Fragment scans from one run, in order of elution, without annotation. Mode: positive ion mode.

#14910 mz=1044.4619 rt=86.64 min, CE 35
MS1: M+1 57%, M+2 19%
m/e;Height
406.3531;15
603.3816;55
621.3455;14
732.4637;18
750.3683;50
879.5027;26
897.5049;61
915.3849;24
1026.5101;100
1027.6162;14

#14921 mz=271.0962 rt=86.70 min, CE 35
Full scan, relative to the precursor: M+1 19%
m/e;Height
203.0372;100
250.5265;2

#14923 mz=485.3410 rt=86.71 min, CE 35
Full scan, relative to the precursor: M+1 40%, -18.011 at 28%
m/e;Height
341.3704;17
343.2636;34
357.4322;23
359.3464;31
369.2849;18
386.3410;18
387.3360;31
401.4180;21
457.4847;44
467.3702;100

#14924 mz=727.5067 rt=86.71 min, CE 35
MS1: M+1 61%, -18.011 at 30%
m/e;Height
583.5015;18
585.5096;20
599.6057;46
601.5480;20
613.6668;12
629.6621;17
671.5106;46
681.6567;13
699.7642;39
709.6675;100

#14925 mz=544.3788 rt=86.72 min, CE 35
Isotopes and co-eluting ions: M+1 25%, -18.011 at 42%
m/e;Height
402.3541;8
416.3582;28
417.3220;9
418.4459;8
430.4879;9
444.4433;11
445.3366;13
498.4561;39
516.4716;19
526.5301;100

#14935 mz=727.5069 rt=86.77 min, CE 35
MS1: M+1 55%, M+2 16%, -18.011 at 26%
m/e;Height
573.6153;19
583.4993;16
585.5526;13
599.4691;68
601.5205;24
629.5345;14
671.6303;44
681.6312;17
699.5917;45
709.5891;100

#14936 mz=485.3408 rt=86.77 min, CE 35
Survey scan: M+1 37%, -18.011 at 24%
m/e;Height
343.2856;45
357.2491;32
359.3194;40
369.3044;19
373.3773;19
387.3665;35
401.4677;17
429.3936;18
457.4441;55
467.4402;100

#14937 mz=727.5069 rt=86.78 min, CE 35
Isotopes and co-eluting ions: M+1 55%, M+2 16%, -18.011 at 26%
m/e;Height
585.5818;16
599.5391;68
600.5525;28
601.6078;23
671.4941;55
672.6254;21
699.7300;37
700.7989;15
709.5771;100
710.6713;38

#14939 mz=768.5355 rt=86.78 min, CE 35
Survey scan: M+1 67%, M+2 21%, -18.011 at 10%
m/e;Height
584.4694;28
598.5225;23
626.6641;20
640.4797;100
642.5794;30
669.6142;23
712.7416;69
726.7297;22
740.7347;50
750.7549;85

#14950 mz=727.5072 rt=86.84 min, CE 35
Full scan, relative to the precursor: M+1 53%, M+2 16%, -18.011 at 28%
m/e;Height
571.5483;14
573.5950;20
583.5200;17
585.5349;19
587.5857;14
599.4758;65
601.5591;20
671.5523;57
699.7054;45
709.5995;100

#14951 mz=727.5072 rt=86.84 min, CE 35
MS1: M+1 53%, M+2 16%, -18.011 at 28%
m/e;Height
573.5183;18
599.5175;57
600.5546;26
601.5743;28
671.5250;60
672.6039;17
699.6910;41
700.7062;17
709.6359;100
710.6396;30

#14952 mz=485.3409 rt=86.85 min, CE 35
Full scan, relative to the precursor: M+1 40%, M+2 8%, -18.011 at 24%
m/e;Height
259.1928;19
343.3327;37
357.2594;41
359.3175;44
386.3420;23
387.3776;39
401.4322;24
429.4554;29
457.4706;63
467.4479;100

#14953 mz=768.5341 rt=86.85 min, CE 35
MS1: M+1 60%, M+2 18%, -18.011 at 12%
m/e;Height
612.4249;18
614.5399;17
640.5754;100
642.6172;23
709.6168;24
712.6599;76
726.4515;22
727.5866;17
740.6989;55
750.6309;92

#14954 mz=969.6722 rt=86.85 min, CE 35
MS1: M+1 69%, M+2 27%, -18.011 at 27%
m/e;Height
785.6661;14
823.6705;16
825.7012;14
827.6316;16
841.7389;68
843.8412;23
913.6847;66
933.7927;14
941.9668;32
951.9053;100

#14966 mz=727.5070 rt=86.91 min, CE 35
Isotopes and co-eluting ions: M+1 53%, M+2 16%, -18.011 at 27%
m/e;Height
573.5323;22
599.4877;71
600.5631;27
601.5381;35
671.5939;61
672.6038;21
681.6865;21
699.6992;45
709.6005;100
710.7300;38

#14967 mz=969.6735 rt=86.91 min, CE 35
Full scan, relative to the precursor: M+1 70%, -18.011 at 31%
m/e;Height
813.7848;11
815.8267;12
823.7267;13
827.6122;12
841.6031;67
843.6896;19
913.7355;80
923.7989;14
941.9272;38
951.7954;100

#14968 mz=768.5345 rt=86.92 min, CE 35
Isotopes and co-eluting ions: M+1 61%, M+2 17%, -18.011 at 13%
m/e;Height
614.5512;15
640.5080;100
641.5884;14
642.6135;21
669.5488;15
709.6552;13
712.6976;61
727.6152;13
740.7425;35
750.6622;76

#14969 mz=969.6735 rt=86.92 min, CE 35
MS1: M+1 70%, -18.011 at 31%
m/e;Height
815.6311;14
823.6302;18
841.6565;77
842.6269;26
843.6889;16
913.7497;72
914.8814;17
941.7893;31
951.7715;100
952.8727;32

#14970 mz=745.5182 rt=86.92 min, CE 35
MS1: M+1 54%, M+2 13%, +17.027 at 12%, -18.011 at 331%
m/e;Height
450.4044;13
469.4380;10
599.5203;14
617.5455;27
689.6599;14
696.2139;9
699.7103;13
709.7334;17
717.5472;9
727.6506;100

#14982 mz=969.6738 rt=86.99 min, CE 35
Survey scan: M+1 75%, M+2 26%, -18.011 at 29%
m/e;Height
771.5591;12
785.6426;11
825.7343;12
827.7203;15
841.6614;58
843.7006;25
913.7354;78
923.8222;15
941.7493;41
951.8306;100

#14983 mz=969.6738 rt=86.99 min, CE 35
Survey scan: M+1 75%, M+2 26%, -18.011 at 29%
m/e;Height
815.7249;16
823.7081;22
841.7404;70
842.7291;23
895.7444;16
913.7676;63
914.8301;22
941.8380;24
951.7433;100
952.8413;34

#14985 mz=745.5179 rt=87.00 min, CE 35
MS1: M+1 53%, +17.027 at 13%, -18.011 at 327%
m/e;Height
450.3109;10
467.3414;11
599.5727;10
603.5817;15
617.5058;22
689.4085;11
699.6442;11
709.5909;12
717.7420;12
727.6155;100

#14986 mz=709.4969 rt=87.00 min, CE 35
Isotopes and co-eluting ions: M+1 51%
m/e;Height
555.5600;26
567.5438;39
581.4708;87
583.5002;50
597.5328;31
610.3956;43
611.5252;45
653.6245;61
681.6340;94
691.6736;100

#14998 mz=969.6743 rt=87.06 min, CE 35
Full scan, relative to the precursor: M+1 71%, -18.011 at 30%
m/e;Height
823.6731;17
841.6752;71
842.7644;19
843.7296;17
913.7462;66
914.8325;18
923.8246;16
941.9705;23
951.7753;100
952.8666;43

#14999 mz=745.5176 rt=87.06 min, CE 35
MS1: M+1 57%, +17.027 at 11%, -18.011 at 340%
m/e;Height
449.4543;19
468.4022;16
601.5540;17
603.6885;16
617.5809;52
689.4791;25
709.6059;16
717.5609;18
726.8516;22
727.6458;100

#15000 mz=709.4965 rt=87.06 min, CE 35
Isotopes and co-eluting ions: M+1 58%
m/e;Height
567.5349;36
581.5001;100
583.5262;50
597.5367;33
610.5379;37
611.5106;42
625.6013;27
653.6109;72
681.6346;93
691.5762;99

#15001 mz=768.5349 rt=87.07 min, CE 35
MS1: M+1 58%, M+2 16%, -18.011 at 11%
m/e;Height
640.5787;100
641.5588;48
642.5552;27
712.7448;66
713.6679;40
727.6018;23
740.6829;56
741.8448;24
750.6647;96
751.6976;51

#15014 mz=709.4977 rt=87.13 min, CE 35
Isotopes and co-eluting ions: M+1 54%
m/e;Height
555.5699;27
567.4824;37
581.5504;88
583.5820;63
597.6182;28
610.5882;48
611.5324;43
653.6257;63
681.6782;99
691.5964;100

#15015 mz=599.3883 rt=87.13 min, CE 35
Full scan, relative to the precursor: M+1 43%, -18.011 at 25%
m/e;Height
445.4960;22
457.3984;22
471.4059;43
473.3861;30
487.4895;24
500.3196;23
501.4732;28
543.5102;26
571.5875;65
581.4979;100

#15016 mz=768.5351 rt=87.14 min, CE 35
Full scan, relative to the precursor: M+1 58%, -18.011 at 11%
m/e;Height
614.5932;16
640.6021;100
641.5482;50
642.5875;25
712.7178;63
713.6570;34
740.7852;40
741.7984;22
750.6555;73
751.7342;48

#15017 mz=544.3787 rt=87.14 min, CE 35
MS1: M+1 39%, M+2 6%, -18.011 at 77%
m/e;Height
416.3705;43
444.4377;14
445.4089;26
459.4145;18
488.4705;14
498.5251;30
515.5031;15
516.4837;25
525.6813;17
526.4854;100

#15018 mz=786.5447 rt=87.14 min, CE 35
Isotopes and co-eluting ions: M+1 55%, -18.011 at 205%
m/e;Height
602.4885;11
616.5405;12
642.6145;11
658.6223;48
712.9455;12
730.2039;13
730.9007;30
744.4999;13
758.8356;22
768.6933;100

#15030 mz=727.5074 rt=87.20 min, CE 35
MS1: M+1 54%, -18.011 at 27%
m/e;Height
571.5589;12
573.6026;15
581.5099;13
583.5761;16
585.6016;19
599.5111;63
601.6542;21
671.6541;50
699.7218;43
709.6561;100

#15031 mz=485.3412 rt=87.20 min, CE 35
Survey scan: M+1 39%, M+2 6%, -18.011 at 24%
m/e;Height
343.2784;38
357.3203;32
359.4068;33
369.4149;20
373.3182;19
386.3014;22
387.3408;33
429.4203;21
457.4253;57
467.5196;100

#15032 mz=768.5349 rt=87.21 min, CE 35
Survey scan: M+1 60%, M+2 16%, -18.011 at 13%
m/e;Height
626.6031;19
640.5148;100
641.5615;46
642.5862;25
712.6257;71
713.6290;29
740.7445;40
741.7239;22
750.6861;79
751.6656;44

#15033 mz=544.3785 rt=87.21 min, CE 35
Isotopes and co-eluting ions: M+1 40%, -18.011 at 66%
m/e;Height
416.3412;43
417.4160;19
444.4031;17
445.3757;37
459.3955;19
498.4937;30
515.5372;21
516.4692;27
525.9482;32
526.5616;100

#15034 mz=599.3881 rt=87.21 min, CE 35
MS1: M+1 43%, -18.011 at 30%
m/e;Height
445.3931;21
457.3766;25
471.3827;35
473.4165;34
487.3900;19
500.4735;36
501.4307;20
543.5172;42
571.4114;87
581.4963;100

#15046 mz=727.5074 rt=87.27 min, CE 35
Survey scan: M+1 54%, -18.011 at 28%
m/e;Height
543.5770;12
573.5175;17
583.5057;14
585.4825;17
599.4619;62
601.5912;24
671.7042;49
681.6979;16
699.6440;41
709.5963;100

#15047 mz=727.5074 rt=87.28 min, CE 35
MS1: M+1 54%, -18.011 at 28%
m/e;Height
573.5565;16
599.5599;55
600.4943;19
601.5666;26
629.5363;16
671.6405;46
672.6564;17
699.6368;33
709.5869;100
710.7120;33

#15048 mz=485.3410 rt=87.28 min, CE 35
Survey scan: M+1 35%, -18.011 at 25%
m/e;Height
331.3445;17
343.2213;44
357.2214;28
359.3536;35
369.3228;18
387.3432;30
401.4190;27
429.4858;18
457.4539;54
467.4521;100

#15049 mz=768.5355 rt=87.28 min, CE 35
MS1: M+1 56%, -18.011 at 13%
m/e;Height
612.3912;19
614.6203;19
624.7556;15
626.4563;16
640.0740;19
640.6752;100
642.4822;21
712.5986;78
740.8353;41
750.6378;100

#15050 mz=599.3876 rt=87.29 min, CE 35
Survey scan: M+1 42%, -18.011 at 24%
m/e;Height
445.3746;19
457.4686;29
471.3799;41
473.4735;41
487.4286;20
500.5122;31
501.4608;36
543.5500;29
571.5451;73
581.4874;100

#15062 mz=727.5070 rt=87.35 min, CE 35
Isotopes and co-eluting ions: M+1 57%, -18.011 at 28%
m/e;Height
543.5539;13
571.4153;13
581.4670;17
583.5778;14
585.4956;22
599.4849;78
601.5724;23
671.5832;53
699.7151;46
709.5746;100

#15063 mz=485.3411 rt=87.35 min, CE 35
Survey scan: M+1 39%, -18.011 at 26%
m/e;Height
259.1812;20
341.3107;18
343.2995;34
357.2567;26
359.2821;39
369.3176;20
387.3192;33
429.3926;22
457.4474;48
467.4032;100

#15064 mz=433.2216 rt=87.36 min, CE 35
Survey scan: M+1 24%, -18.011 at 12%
m/e;Height
189.0511;11
219.0644;6
323.1722;11
327.2356;8
337.3247;7
355.1309;100
373.3615;13
383.2394;13
397.1955;19
415.1181;48

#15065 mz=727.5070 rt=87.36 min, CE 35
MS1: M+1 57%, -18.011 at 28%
m/e;Height
583.5131;17
585.5880;17
599.4860;66
600.5607;24
601.5938;27
671.6577;38
699.5888;47
700.7343;22
709.6399;100
710.6966;41

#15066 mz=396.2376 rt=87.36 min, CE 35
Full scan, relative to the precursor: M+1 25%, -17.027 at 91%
m/e;Height
187.1324;6
241.2041;3
259.2259;6
277.1420;1
284.2558;1
301.0414;3
319.2625;4
360.8856;1
379.0625;100

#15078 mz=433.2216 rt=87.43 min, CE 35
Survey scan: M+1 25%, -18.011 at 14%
m/e;Height
189.0131;9
295.2877;7
323.2400;11
327.3284;9
337.3416;8
355.1664;100
373.2316;14
383.2383;11
397.1668;19
415.1577;52

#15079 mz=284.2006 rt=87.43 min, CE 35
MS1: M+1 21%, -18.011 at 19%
m/e;Height
130.0726;22
155.9931;35
157.0310;100
158.1176;10
168.1381;5
186.0857;8
199.1396;5
200.1645;12
242.2562;5
256.2524;36

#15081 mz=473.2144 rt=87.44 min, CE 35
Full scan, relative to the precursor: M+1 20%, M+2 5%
m/e;Height
295.2164;2
335.1010;2
337.2883;2
353.3267;8
383.2938;11
413.2726;61
414.2855;2
455.2989;100
463.4931;2
464.1935;1

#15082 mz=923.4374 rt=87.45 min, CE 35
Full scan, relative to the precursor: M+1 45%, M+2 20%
m/e;Height
446.4625;45
473.3562;92
602.3570;31
717.7003;32
763.6681;40
862.5234;31
878.9831;56
881.2344;44
904.9036;100
905.6631;91

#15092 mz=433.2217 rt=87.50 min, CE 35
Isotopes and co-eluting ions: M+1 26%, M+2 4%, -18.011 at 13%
m/e;Height
189.0402;12
219.1083;7
323.2422;11
327.3461;9
337.2678;8
355.1346;100
373.2086;15
383.2269;13
397.2058;18
415.0888;60

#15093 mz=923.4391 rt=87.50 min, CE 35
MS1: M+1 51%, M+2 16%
m/e;Height
473.4304;100
668.6835;17
690.8470;25
696.7574;19
731.1651;22
810.8362;22
863.4480;29
886.6528;24
904.4290;24
905.5781;17

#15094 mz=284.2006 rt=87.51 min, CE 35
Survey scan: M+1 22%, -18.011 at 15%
m/e;Height
129.9465;26
155.9966;30
157.0115;100
158.1099;9
186.0653;9
199.0960;6
200.0830;13
242.2241;6
256.2060;41
266.2742;8

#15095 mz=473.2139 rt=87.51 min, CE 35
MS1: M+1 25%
m/e;Height
335.2199;1
337.2177;2
351.0423;2
353.2435;7
355.2946;1
379.3004;1
383.2798;12
413.2479;60
455.3407;100
463.4682;1

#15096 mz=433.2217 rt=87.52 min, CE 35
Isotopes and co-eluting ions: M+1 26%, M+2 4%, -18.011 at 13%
m/e;Height
295.1960;12
327.2419;11
337.2604;13
355.1271;100
356.1917;23
373.3304;23
383.3967;18
397.2170;22
415.2343;65
416.2787;15

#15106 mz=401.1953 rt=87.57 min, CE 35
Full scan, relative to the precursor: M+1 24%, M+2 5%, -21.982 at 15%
m/e;Height
141.0850;47
155.0894;60
168.9839;54
211.1423;46
243.1069;48
313.1754;80
317.0746;65
331.2630;44
355.2144;46
383.2291;100

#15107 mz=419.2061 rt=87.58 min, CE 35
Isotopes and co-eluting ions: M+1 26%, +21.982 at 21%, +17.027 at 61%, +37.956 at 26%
m/e;Height
151.0240;13
168.9893;7
231.0761;19
254.9765;3
300.3556;2
359.2182;2
363.3136;9
388.3906;2
401.2082;100
409.4771;3

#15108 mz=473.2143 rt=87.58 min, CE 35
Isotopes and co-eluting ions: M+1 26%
m/e;Height
335.1932;1
337.1378;2
351.3038;1
353.2784;7
379.3236;1
383.2462;11
413.2494;55
441.3203;2
455.2608;100
463.3185;3

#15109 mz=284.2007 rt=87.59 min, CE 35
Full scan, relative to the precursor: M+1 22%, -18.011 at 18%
m/e;Height
129.9970;20
156.0141;35
157.0278;100
158.1018;11
186.0791;11
199.0833;5
200.1795;12
242.2480;7
256.2022;42
266.1841;7

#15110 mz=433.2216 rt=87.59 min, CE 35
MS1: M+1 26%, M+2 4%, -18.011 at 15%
m/e;Height
323.3108;12
327.2805;8
337.2531;11
355.1301;100
356.1353;25
373.1429;24
383.2477;17
397.1398;19
415.1638;59
416.2933;19

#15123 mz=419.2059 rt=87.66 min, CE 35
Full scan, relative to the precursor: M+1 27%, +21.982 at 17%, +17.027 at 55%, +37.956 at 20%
m/e;Height
151.0141;12
169.0650;5
189.1952;1
207.1809;3
231.0890;22
255.1070;4
307.1662;1
363.2372;2
401.2739;100

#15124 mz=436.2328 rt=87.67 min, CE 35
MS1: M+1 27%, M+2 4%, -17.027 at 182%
m/e;Height
231.0637;2
267.0730;3
357.1732;2
401.3362;30
417.2563;6
418.4576;20
419.0585;100

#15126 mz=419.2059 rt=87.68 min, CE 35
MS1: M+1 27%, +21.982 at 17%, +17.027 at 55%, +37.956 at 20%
m/e;Height
150.9720;66
169.0456;31
207.1697;18
231.0242;100
232.1085;11
255.0645;44
307.2196;10
363.2457;12
401.2657;80
402.4336;26

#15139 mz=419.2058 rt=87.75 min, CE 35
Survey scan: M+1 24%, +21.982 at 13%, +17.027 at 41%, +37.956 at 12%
m/e;Height
151.0548;13
169.0240;5
189.1812;2
207.2313;2
230.9879;21
255.1303;3
323.3058;1
363.1148;1
401.3300;100

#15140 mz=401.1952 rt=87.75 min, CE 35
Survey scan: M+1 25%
m/e;Height
140.9627;51
155.0418;82
169.0411;62
243.1587;54
283.1218;49
313.2411;100
317.1544;75
331.2044;56
339.2351;52
383.1197;98

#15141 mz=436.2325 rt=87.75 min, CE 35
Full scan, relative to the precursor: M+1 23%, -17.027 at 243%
m/e;Height
231.1830;2
401.2507;26
417.2784;2
418.9737;100

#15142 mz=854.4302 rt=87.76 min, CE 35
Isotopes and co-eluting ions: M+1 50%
m/e;Height
545.5063;42
621.2289;56
693.5669;43
707.7966;38
724.5132;33
725.2346;100
733.5782;30
779.5368;32
793.6473;29
836.5743;55

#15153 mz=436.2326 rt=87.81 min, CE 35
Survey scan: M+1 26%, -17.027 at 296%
m/e;Height
231.0862;2
267.1777;2
401.2570;37
417.3248;4
419.1691;100

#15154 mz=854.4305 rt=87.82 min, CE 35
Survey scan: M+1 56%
m/e;Height
545.2099;21
657.6096;25
684.5746;41
693.5103;36
707.5774;45
708.4688;30
725.3414;67
779.6521;62
835.5507;34
836.4838;100

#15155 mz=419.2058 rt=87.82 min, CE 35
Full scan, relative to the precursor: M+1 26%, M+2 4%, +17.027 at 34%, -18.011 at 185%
m/e;Height
151.0231;76
168.9980;30
189.1944;12
207.2184;17
231.0445;100
255.0773;31
307.1849;7
323.2695;8
401.2843;79
402.3597;7

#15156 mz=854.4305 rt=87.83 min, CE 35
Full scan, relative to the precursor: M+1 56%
m/e;Height
645.3470;30
693.3453;31
707.5908;51
709.6259;31
725.1298;85
726.4287;75
740.7933;41
780.8481;30
836.6688;59
837.5823;100

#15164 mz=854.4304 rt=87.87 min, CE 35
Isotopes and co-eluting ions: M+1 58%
m/e;Height
545.4568;59
689.1758;44
693.4239;100
724.8336;63
725.5377;30
779.2626;52
810.0176;34
821.9582;46
835.5976;39
836.6602;88

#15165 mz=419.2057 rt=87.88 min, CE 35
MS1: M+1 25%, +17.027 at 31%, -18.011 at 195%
m/e;Height
151.0504;70
168.9081;25
189.2010;9
207.1308;21
231.0141;100
255.0290;31
307.0730;7
321.1379;7
323.2203;8
401.2604;57

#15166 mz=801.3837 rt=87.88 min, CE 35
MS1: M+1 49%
m/e;Height
401.2999;100
425.4066;13
441.3697;15
597.3420;19
625.5261;18
629.4897;53
663.4553;13
713.6992;15
741.5244;21
783.4632;30

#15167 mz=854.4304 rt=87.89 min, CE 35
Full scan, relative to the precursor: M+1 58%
m/e;Height
301.2784;26
545.2908;70
546.4973;24
610.0971;24
645.1860;21
693.4623;100
708.7048;42
725.3604;88
780.6945;28
836.8525;77

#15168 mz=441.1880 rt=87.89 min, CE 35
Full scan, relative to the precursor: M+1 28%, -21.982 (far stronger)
m/e;Height
199.0971;26
303.0967;31
319.1832;6
368.0259;3
381.3269;35
393.4800;9
395.3032;6
405.4776;4
422.3894;15
423.3033;100

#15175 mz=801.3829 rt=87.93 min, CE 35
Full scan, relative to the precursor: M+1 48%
m/e;Height
401.2265;100
441.3746;13
467.3653;13
597.3117;19
625.4939;17
629.4328;51
663.4079;17
713.4995;20
741.6124;25
783.6552;29

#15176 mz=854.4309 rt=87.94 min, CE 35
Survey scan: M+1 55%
m/e;Height
545.3517;100
693.5999;29
694.5665;51
708.2197;48
725.2086;97
726.3024;54
779.4249;51
806.0438;32
836.2609;37
837.5001;41

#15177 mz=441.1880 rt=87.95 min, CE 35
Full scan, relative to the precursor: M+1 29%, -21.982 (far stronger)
m/e;Height
199.0401;20
285.3431;4
303.1815;20
315.0206;4
351.2401;6
367.7711;5
377.0184;6
379.3956;7
381.3575;48
423.3271;100

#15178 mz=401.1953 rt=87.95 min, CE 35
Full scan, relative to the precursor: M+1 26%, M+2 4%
m/e;Height
155.0547;52
156.0377;47
244.1895;45
304.2296;39
314.2629;94
318.1912;57
332.2761;44
340.2361;49
356.2946;43
384.1970;100

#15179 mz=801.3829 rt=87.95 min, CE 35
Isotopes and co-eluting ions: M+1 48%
m/e;Height
401.2353;100
402.3557;14
467.3657;13
629.4968;47
630.5427;15
663.3057;14
703.3026;13
713.4223;14
741.5413;16
783.6013;33

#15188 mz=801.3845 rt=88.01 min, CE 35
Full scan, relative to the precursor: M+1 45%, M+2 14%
m/e;Height
381.3480;14
401.2261;100
425.3488;14
597.4978;15
625.5273;13
629.4648;33
663.3997;19
713.4690;22
741.5125;23
783.5660;31

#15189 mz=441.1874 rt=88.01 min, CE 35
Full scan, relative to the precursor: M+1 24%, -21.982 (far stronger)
m/e;Height
199.0010;24
303.1057;15
367.9335;5
379.3075;3
381.2963;39
397.3957;4
405.4250;4
422.2653;10
423.3619;100
431.3805;10

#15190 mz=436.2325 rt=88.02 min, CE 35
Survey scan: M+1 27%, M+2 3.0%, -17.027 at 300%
m/e;Height
291.1471;3
377.3897;6
391.2468;5
401.1787;23
402.2759;10
405.4104;3
409.2888;5
418.2059;26
419.0710;100
420.1029;16

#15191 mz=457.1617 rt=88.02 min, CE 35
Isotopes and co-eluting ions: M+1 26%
m/e;Height
149.0536;13
254.2689;13
342.9495;15
386.8257;13
403.3694;100
410.3160;13
411.2799;13
421.3108;74
428.4826;15
439.3029;80

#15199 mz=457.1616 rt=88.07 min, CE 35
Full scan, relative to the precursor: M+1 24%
m/e;Height
254.2334;18
263.2559;17
275.2489;19
284.1284;14
403.2141;100
411.7051;13
421.3366;84
424.4714;12
438.4972;61
439.3999;51

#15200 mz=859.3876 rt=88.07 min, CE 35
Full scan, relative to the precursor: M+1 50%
m/e;Height
501.3505;26
711.5478;35
729.2816;43
783.5534;27
798.1396;41
799.1636;28
822.8367;35
826.8298;27
840.4622;100
841.7213;60

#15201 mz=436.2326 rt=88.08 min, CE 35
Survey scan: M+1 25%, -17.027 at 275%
m/e;Height
377.2924;4
379.2727;5
391.4064;4
393.3535;4
401.1819;28
402.3335;12
404.2127;5
418.3525;37
419.1913;100
420.2146;24

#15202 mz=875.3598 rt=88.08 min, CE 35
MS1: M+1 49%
m/e;Height
542.2836;46
727.6639;92
765.7546;56
771.5128;66
782.8008;59
799.2347;49
815.7454;57
841.7711;44
856.6915;100
857.6107;94

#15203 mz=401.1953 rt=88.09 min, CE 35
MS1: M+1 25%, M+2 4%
m/e;Height
155.0371;63
156.0614;44
169.0824;46
244.1582;48
314.2746;100
318.1779;59
340.3060;51
356.2549;46
384.2333;99
385.2872;43

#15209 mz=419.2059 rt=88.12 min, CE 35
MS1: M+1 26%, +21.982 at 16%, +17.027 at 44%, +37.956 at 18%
m/e;Height
133.0366;1
150.9705;11
169.0263;5
189.2426;2
207.2487;2
231.0170;22
255.1313;3
323.3270;1
359.4004;1
401.2474;100

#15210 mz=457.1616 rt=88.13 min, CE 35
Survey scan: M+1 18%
m/e;Height
369.3952;15
394.3918;16
396.4164;14
397.1750;20
403.3313;100
410.4794;14
413.0130;14
421.3255;78
438.3922;41
439.2787;69

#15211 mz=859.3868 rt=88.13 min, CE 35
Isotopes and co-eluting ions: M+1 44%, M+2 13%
m/e;Height
441.4434;16
711.5358;31
718.1385;21
729.3107;25
784.9482;18
813.4533;15
821.7209;17
823.6323;19
840.5135;100
841.4882;27

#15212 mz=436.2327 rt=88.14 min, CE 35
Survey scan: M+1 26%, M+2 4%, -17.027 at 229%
m/e;Height
377.3605;3
379.4166;5
386.2922;3
391.3185;3
401.2797;18
402.2672;13
404.2374;4
418.3280;24
419.1170;100
420.1441;43

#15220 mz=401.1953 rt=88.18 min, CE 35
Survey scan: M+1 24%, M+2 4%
m/e;Height
141.0850;39
155.1240;65
169.1108;47
229.2265;40
243.2367;42
313.2640;79
317.2413;69
331.2679;43
355.3143;53
383.1656;100

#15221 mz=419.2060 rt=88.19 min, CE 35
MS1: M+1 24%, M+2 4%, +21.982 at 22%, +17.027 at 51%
m/e;Height
150.9834;13
168.9349;6
207.2450;2
231.0794;24
255.1206;3
300.3443;2
359.2657;1
363.2465;3
401.2213;100
402.3681;2

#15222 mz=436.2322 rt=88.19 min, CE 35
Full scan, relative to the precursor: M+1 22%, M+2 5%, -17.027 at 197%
m/e;Height
231.0363;2
267.1509;2
351.2726;1
401.2451;26
417.3769;5
418.2135;7
418.9552;100

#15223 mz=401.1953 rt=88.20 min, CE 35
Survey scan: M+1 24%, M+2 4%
m/e;Height
155.0582;85
169.0885;60
229.1318;50
243.1550;51
313.2094;97
317.1135;81
331.1699;48
339.2302;49
355.2343;52
383.1956;100

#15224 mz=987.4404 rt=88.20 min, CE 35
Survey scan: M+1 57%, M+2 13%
m/e;Height
495.2175;9
564.3904;50
693.4281;12
821.4988;9
822.5502;50
840.4351;57
858.3270;11
925.6685;15
968.5066;24
969.5737;100

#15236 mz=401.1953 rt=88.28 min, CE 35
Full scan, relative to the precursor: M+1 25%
m/e;Height
155.0390;69
168.9631;55
243.1086;58
283.1907;46
303.2211;46
313.3033;92
317.1467;75
331.2054;51
355.3728;55
383.2931;100

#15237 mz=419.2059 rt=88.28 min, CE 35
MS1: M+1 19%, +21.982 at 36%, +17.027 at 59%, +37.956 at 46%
m/e;Height
151.0341;13
168.9977;6
231.0956;18
255.0913;3
300.3306;7
301.3335;2
363.2220;10
390.3390;4
401.2060;100
402.3280;7

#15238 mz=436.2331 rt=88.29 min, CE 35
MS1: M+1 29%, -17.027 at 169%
m/e;Height
267.0327;8
268.1739;3
333.2322;2
351.2585;3
377.4280;3
386.2445;2
400.6591;4
401.3563;21
417.3127;12
418.9132;100

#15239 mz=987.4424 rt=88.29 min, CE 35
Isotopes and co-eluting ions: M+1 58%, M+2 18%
m/e;Height
493.3025;10
564.2473;41
693.3397;10
822.4288;49
839.6630;10
840.5215;37
857.6146;8
925.7805;11
968.4634;15
969.5198;100

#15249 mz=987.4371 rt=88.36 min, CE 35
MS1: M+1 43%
m/e;Height
546.3235;11
564.3293;42
580.4204;11
693.4902;12
822.4752;61
840.5564;67
858.4659;16
951.6343;11
968.7845;30
969.5052;100

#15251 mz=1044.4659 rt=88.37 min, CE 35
m/e;Height
603.2657;34
621.3887;38
750.4189;51
879.5609;27
896.6862;35
897.5720;99
914.4604;20
915.3867;46
1025.6910;52
1026.5690;100

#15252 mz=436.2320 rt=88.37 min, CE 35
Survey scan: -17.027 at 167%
m/e;Height
241.0499;3
267.1282;14
333.2122;3
351.2426;5
377.3927;5
401.4058;19
404.2307;3
417.3221;18
418.8853;100
426.4881;3

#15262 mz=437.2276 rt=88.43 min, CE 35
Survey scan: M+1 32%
m/e;Height
193.1012;33
211.1031;14
227.1133;100
326.1598;9
351.1556;7
376.2027;88
392.3050;22
404.0573;44
419.3661;76
420.2279;24

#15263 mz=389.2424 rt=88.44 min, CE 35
m/e;Height
192.0980;20
209.0923;100
218.0216;12
235.0832;9
246.1998;8
258.2002;7
354.3290;11
361.2549;29
371.2047;24
372.3753;67

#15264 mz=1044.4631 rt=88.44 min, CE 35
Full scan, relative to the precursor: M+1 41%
m/e;Height
475.3687;9
603.4592;14
621.3759;13
750.3666;16
879.5281;24
897.3925;100
914.5662;12
915.4781;30
1025.5862;23
1026.6390;83

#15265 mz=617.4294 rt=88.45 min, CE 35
m/e;Height
368.3435;1
539.4991;2
549.8651;2
555.4938;1
556.5612;2
567.5801;23
585.4494;100
598.6193;5
599.4929;9
600.4921;2

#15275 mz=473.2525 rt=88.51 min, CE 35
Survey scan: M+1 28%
m/e;Height
193.1469;81
227.0513;60
245.0901;57
296.1891;61
315.2734;57
339.3170;66
367.3358;62
381.3072;100
454.4038;60
455.3556;62

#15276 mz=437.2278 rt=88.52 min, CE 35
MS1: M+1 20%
m/e;Height
193.1672;34
211.1448;19
227.1325;100
376.2525;67
391.6848;13
392.3705;25
403.9947;55
418.4147;19
419.3147;56
420.1638;21

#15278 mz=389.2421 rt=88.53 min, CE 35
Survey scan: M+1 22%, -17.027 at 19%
m/e;Height
192.0292;17
209.1336;100
217.9992;8
235.1858;6
246.1885;8
258.2148;7
354.3248;12
361.3537;28
371.3089;19
372.2763;68

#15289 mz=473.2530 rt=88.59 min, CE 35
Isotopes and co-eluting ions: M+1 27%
m/e;Height
193.0947;63
217.2002;54
245.1960;86
296.2021;76
311.3073;59
339.3026;79
340.3480;71
381.4040;100
439.3656;66
455.3922;63

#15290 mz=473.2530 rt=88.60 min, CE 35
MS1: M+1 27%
m/e;Height
193.1281;100
227.1484;60
245.1919;71
273.2112;63
296.2214;62
297.3248;70
315.2592;74
340.2253;82
381.3298;66
439.3151;70

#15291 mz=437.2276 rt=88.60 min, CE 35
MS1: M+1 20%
m/e;Height
193.1209;35
211.0854;14
227.0916;100
325.9969;19
376.1412;99
391.2818;14
392.3155;26
404.1014;55
419.3351;55
420.1499;28

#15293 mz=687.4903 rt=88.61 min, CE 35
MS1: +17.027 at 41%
m/e;Height
327.1584;26
429.4725;34
443.4395;39
586.4753;25
587.4973;23
613.3808;22
655.6555;23
668.8825;29
669.5975;100
670.7901;24

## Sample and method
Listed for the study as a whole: Petroselinum crispum, blank sample
Mass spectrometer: LTQ-FT (Thermo Fisher Scientific)
Run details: tissue: root; cultivar: Paramount; treatment: cultivation shelf grown, 34S labeled; organism: Petroselinum crispum
Study: LC-MS analysis of parsley
